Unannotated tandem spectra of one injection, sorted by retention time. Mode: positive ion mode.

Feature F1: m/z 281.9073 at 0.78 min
169.083; 336 | 203.945; 345 | 226.888; 291 | 227.884; 342 | 230.930; 186 | 245.898; 487 | 263.908; 1000 | 264.903; 354 | 265.900; 249 | 281.911; 901

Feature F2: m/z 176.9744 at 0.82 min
104.993; 80 | 106.992; 438 | 116.975; 323 | 124.998; 75 | 133.976; 562 | 141.939; 270 | 158.002; 553 | 158.031; 248 | 159.968; 1000 | 161.075; 283 | 176.976; 398

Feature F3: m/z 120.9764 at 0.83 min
84.960; 1000 | 88.021; 365 | 97.026; 344 | 102.971; 686 | 104.066; 258 | 105.072; 92 | 120.977; 321

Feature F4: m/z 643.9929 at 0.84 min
130.150; 165 | 143.863; 165 | 225.065; 165 | 321.112; 174 | 397.855; 1000 | 408.768; 734 | 445.785; 661 | 448.758; 376 | 466.809; 890 | 517.998; 321 | 529.962; 376 | 627.278; 771

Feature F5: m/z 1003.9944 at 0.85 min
83.085; 26 | 157.078; 78 | 327.951; 42 | 367.082; 26 | 411.929; 100 | 447.011; 25 | 447.860; 127 | 489.915; 94 | 504.733; 72 | 573.694; 88 | 658.175; 72 | 724.840; 94 | 737.132; 57 | 787.232; 54 | 812.635; 105 | 892.663; 57 | 898.672; 81 | 922.013; 73 | 922.986; 123 | 935.805; 26 | 943.983; 1000 | 944.140; 22 | 944.989; 173 | 945.987; 59

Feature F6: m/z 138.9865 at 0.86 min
84.958; 511 | 102.969; 1000 | 120.980; 634

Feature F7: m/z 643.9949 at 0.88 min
296.899; 574 | 296.982; 1000 | 388.885; 989 | 392.074; 553 | 439.878; 734 | 444.131; 117 | 530.847; 468

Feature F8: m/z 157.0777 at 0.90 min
115.966; 508 | 120.979; 534 | 129.980; 675 | 133.979; 1000 | 139.113; 700 | 152.995; 233

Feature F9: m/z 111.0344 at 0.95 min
79.015; 973 | 84.048; 1000 | 96.005; 336 | 99.889; 373 | 108.980; 164

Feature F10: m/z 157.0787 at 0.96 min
81.068; 158 | 104.947; 29 | 115.968; 166 | 140.046; 115 | 157.082; 1000

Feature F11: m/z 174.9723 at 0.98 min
106.989; 345 | 114.097; 360 | 115.039; 216 | 116.974; 368 | 130.037; 562 | 156.990; 211 | 157.025; 183 | 169.951; 194 | 174.969; 1000

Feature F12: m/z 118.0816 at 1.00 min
118.036; 88 | 118.084; 1000

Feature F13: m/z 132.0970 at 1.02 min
86.093; 1000 | 111.038; 833 | 113.963; 500

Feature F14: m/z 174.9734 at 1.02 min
97.988; 337 | 127.065; 123 | 128.918; 491 | 130.039; 460 | 139.963; 546 | 154.982; 503 | 155.974; 92 | 156.962; 1000 | 159.076; 417 | 160.186; 325

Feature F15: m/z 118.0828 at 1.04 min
85.461; 205 | 102.057; 1000 | 102.649; 205

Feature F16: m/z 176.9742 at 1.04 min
116.981; 333 | 125.001; 472 | 132.960; 547 | 141.951; 201 | 146.959; 472 | 157.975; 541 | 158.005; 686 | 158.969; 1000 | 159.977; 585 | 165.982; 428 | 167.019; 327 | 174.987; 585

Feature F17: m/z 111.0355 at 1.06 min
84.943; 64 | 88.024; 93 | 90.947; 46 | 97.027; 1000 | 99.012; 525 | 99.056; 104 | 105.010; 354

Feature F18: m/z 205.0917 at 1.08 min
105.031; 40 | 131.070; 42 | 132.079; 46 | 144.080; 34 | 146.062; 77 | 159.095; 42 | 160.073; 71 | 161.069; 24 | 170.060; 61 | 181.016; 21 | 181.950; 31 | 183.018; 25 | 186.963; 43 | 187.134; 40 | 188.070; 1000 | 188.172; 26 | 188.967; 39 | 189.070; 101 | 200.990; 21

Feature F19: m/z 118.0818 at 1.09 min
102.975; 302 | 118.083; 1000

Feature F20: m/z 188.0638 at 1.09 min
129.049; 277 | 143.995; 295 | 145.993; 176 | 146.057; 1000 | 153.922; 83 | 165.006; 185 | 170.965; 131 | 172.137; 51 | 178.084; 322 | 188.061; 482

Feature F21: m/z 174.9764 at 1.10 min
81.067; 156 | 106.992; 256 | 125.014; 229 | 130.040; 124 | 134.985; 194 | 146.030; 268 | 156.962; 350 | 157.997; 232 | 174.978; 1000

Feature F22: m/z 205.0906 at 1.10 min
105.037; 28 | 118.066; 38 | 132.075; 25 | 144.076; 82 | 146.060; 138 | 147.059; 20 | 159.086; 46 | 161.103; 21 | 169.141; 24 | 171.059; 27 | 186.962; 24 | 188.070; 1000 | 189.079; 31

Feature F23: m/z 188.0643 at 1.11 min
144.078; 729 | 146.059; 313 | 162.010; 814 | 163.947; 161 | 164.049; 1000 | 170.063; 636 | 170.967; 991

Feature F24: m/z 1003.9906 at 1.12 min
84.909; 65 | 223.092; 57 | 291.938; 82 | 466.895; 26 | 474.500; 115 | 734.185; 45 | 747.762; 128 | 769.995; 57 | 771.226; 90 | 826.671; 45 | 833.270; 79 | 842.700; 112 | 846.974; 89 | 872.626; 89 | 931.692; 38 | 943.984; 1000 | 944.122; 105 | 944.989; 405 | 945.987; 73

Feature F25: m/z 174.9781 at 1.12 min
116.999; 936 | 130.036; 636 | 151.899; 164 | 152.017; 764 | 156.957; 818 | 158.080; 664 | 165.977; 1000

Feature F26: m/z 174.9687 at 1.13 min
126.969; 685 | 153.013; 469 | 156.973; 531 | 158.002; 1000 | 160.040; 99

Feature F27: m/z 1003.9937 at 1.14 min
279.955; 110 | 453.951; 69 | 503.916; 52 | 642.697; 45 | 696.812; 75 | 746.603; 57 | 789.990; 114 | 791.020; 72 | 791.793; 44 | 808.666; 65 | 812.423; 21 | 822.734; 45 | 832.946; 41 | 910.840; 79 | 943.994; 1000 | 944.069; 130 | 944.236; 48 | 944.987; 234 | 945.048; 51 | 945.176; 52 | 946.002; 45 | 955.536; 23 | 958.986; 54

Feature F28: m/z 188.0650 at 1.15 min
115.086; 217 | 118.062; 243 | 144.083; 496 | 146.063; 540 | 148.014; 88 | 162.003; 414 | 164.064; 53 | 170.057; 349 | 188.069; 1000

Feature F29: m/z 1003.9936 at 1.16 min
253.044; 117 | 306.873; 22 | 388.290; 44 | 552.508; 77 | 652.693; 70 | 655.306; 22 | 670.165; 87 | 677.972; 67 | 732.603; 40 | 789.982; 35 | 806.213; 77 | 814.653; 39 | 845.270; 71 | 854.125; 91 | 863.940; 42 | 921.735; 50 | 925.694; 60 | 938.433; 51 | 943.997; 1000 | 944.176; 41 | 945.002; 104 | 945.047; 85 | 945.973; 189

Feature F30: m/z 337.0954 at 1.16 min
254.872; 640 | 272.889; 187 | 289.060; 583 | 290.065; 525 | 290.909; 489 | 307.142; 518 | 327.936; 482 | 329.409; 1000

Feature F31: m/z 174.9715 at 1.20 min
117.944; 732 | 131.163; 161 | 133.099; 598 | 148.048; 491 | 154.060; 830 | 156.964; 1000 | 167.023; 259

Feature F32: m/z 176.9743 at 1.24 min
81.069; 101 | 97.004; 116 | 107.008; 75 | 125.003; 127 | 131.004; 77 | 139.955; 113 | 141.096; 75 | 141.959; 76 | 149.006; 102 | 150.046; 132 | 157.085; 101 | 158.002; 159 | 158.965; 119 | 159.967; 255 | 170.965; 12 | 171.012; 82 | 174.981; 122 | 176.977; 1000

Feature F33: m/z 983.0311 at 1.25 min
291.865; 44 | 373.897; 75 | 433.384; 228 | 435.998; 56 | 535.526; 240 | 565.979; 84 | 576.756; 203 | 660.552; 42 | 742.524; 126 | 789.974; 63 | 833.474; 193 | 873.898; 135 | 875.668; 172 | 879.349; 145 | 922.000; 1000 | 922.110; 35 | 922.988; 266 | 923.250; 187 | 923.995; 112 | 935.365; 72 | 943.978; 515 | 944.043; 121

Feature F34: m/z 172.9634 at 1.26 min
133.975; 903 | 148.997; 1000 | 150.013; 774 | 162.001; 758

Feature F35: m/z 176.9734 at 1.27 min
81.071; 529 | 104.049; 306 | 121.033; 600 | 124.974; 571 | 124.998; 318 | 130.993; 412 | 136.071; 677 | 152.995; 577 | 159.964; 1000 | 176.971; 730

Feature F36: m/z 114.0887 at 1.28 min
97.064; 141 | 114.090; 1000

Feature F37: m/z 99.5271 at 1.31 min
88.023; 1000 | 90.594; 831 | 90.646; 402 | 90.694; 250 | 97.528; 1000

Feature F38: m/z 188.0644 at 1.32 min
118.059; 456 | 144.080; 1000 | 146.062; 836 | 147.062; 228 | 160.995; 234 | 162.003; 494 | 171.089; 532

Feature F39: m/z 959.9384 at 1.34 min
335.907; 822 | 467.831; 1000 | 621.719; 802 | 626.510; 178 | 635.876; 406 | 659.774; 376 | 742.730; 475 | 749.703; 406 | 766.647; 485 | 845.245; 426 | 939.146; 396 | 958.006; 970

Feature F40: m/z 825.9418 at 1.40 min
243.896; 403 | 243.917; 596 | 245.896; 655 | 263.908; 479 | 299.932; 1000 | 335.896; 344 | 472.736; 403 | 475.750; 151 | 499.154; 370 | 581.933; 588 | 585.782; 403 | 625.738; 580 | 641.079; 244 | 680.243; 428 | 685.993; 479 | 717.040; 731 | 727.695; 420 | 787.339; 428 | 822.018; 353 | 823.041; 504 | 824.026; 218

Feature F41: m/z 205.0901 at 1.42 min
124.973; 189 | 134.942; 152 | 146.059; 132 | 159.088; 120 | 188.070; 1000 | 193.004; 38

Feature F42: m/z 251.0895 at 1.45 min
81.068; 130 | 123.952; 40 | 149.097; 229 | 167.883; 34 | 179.934; 85 | 180.920; 330 | 198.931; 229 | 200.943; 187 | 209.041; 259 | 209.951; 126 | 216.949; 133 | 228.957; 220 | 230.930; 299 | 233.968; 166 | 234.955; 1000

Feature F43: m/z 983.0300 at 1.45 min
174.140; 45 | 341.953; 141 | 527.497; 163 | 741.631; 45 | 789.973; 216 | 790.982; 106 | 821.096; 161 | 830.020; 186 | 847.816; 45 | 865.911; 45 | 880.857; 244 | 921.942; 68 | 922.003; 1000 | 923.022; 193 | 923.109; 138 | 943.975; 560 | 944.972; 402 | 945.017; 168 | 949.880; 55 | 979.999; 208

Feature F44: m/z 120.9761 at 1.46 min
84.959; 1000 | 88.024; 502 | 102.969; 787 | 105.067; 147 | 120.980; 863

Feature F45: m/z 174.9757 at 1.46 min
115.028; 50 | 130.112; 38 | 130.161; 18 | 156.994; 159 | 174.978; 1000

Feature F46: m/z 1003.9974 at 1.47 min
84.082; 93 | 157.077; 78 | 472.801; 21 | 510.978; 61 | 615.580; 68 | 733.932; 43 | 740.778; 36 | 752.643; 34 | 765.539; 52 | 785.244; 102 | 790.003; 47 | 826.064; 43 | 832.667; 36 | 881.245; 61 | 922.044; 75 | 943.991; 1000 | 944.123; 38 | 945.017; 170 | 949.756; 22

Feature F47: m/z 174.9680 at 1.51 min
138.966; 807 | 148.049; 1000 | 151.980; 307 | 156.978; 784 | 157.036; 159 | 157.063; 818 | 158.967; 773

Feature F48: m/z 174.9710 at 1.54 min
137.972; 115 | 156.962; 750 | 159.061; 1000

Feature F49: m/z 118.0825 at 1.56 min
117.112; 295 | 118.031; 278 | 118.084; 1000 | 118.121; 185

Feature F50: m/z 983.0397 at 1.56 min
322.929; 107 | 360.928; 115 | 379.820; 243 | 454.199; 88 | 545.959; 132 | 787.624; 113 | 860.635; 125 | 866.781; 108 | 872.018; 107 | 922.022; 1000 | 922.193; 65 | 923.017; 210 | 924.028; 112 | 943.995; 567 | 944.968; 78 | 979.967; 63 | 983.054; 70

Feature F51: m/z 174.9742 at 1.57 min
85.103; 658 | 93.069; 350 | 106.991; 426 | 148.045; 380 | 153.004; 582 | 156.962; 493 | 157.080; 194 | 157.961; 291 | 158.002; 1000 | 158.081; 249 | 158.984; 135

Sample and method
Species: Homo sapiens
MS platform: maXis
Method: C18 reverse phase, ESI positive, maXis
Extract: ethanol-water 1:1
Clinical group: healthy
Material: facial skin swab
Dataset: Shiseido skin samples
